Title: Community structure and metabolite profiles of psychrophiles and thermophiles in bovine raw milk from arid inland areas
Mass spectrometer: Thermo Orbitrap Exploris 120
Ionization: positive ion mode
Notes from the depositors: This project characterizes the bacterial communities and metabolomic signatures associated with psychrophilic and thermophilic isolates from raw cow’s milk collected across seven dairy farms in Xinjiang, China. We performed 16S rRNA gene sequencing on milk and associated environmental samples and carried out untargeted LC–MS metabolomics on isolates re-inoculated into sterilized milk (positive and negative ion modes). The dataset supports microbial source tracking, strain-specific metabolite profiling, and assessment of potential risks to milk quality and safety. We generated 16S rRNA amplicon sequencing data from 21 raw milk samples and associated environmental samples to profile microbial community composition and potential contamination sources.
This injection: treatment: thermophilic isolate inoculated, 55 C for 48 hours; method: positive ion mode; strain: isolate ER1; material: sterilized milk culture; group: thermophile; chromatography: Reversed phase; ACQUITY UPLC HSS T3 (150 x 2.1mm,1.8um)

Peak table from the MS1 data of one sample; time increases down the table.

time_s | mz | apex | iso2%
44 | 541.824 | 1.7e5 | -
44 | 768.343 | 1.6e5 | -
44 | 926.813 | 1.6e5 | -
44 | 292.915 | 1.6e5 | -
44 | 960.809 | 1.4e5 | -
44 | 904.318 | 1.4e5 | -
44 | 874.800 | 1.4e5 | -
44 | 502.840 | 1.4e5 | -
44 | 662.852 | 1.4e5 | -
44 | 609.811 | 1.3e5 | -
44 | 570.827 | 1.2e5 | -
44 | 965.787 | 1.2e5 | -
44 | 806.813 | 1.2e5 | -
44 | 942.787 | 1.2e5 | -
44 | 638.814 | 1.2e5 | -
44 | 892.821 | 1.1e5 | -
44 | 597.873 | 1.1e5 | -
44 | 677.799 | 1.1e5 | -
44 | 706.802 | 1.1e5 | -
44 | 657.873 | 1.1e5 | -
44 | 714.820 | 1.1e5 | -
44 | 829.810 | 1.0e5 | -
44 | 863.804 | 1.0e5 | -
44 | 867.317 | 1.0e5 | -
44 | 842.775 | 9.9e4 | -
44 | 833.321 | 8.2e4 | -
44 | 360.902 | 7.9e4 | -
44 | 918.783 | 7.7e4 | -
44 | 450.823 | 7.3e4 | -
44 | 760.816 | 6.2e4 | -
44 | 250.178 | 5.9e4 | -
44 | 615.140 | 5.8e4 | -
44 | 767.841 | 5.5e5 | -
44 | 733.848 | 5.4e5 | -
44 | 699.854 | 5.2e5 | -
44 | 869.823 | 4.6e5 | -
44 | 801.836 | 4.4e5 | -
44 | 940.823 | 4.2e5 | -
44 | 903.817 | 4.1e5 | -
44 | 665.861 | 3.7e5 | -
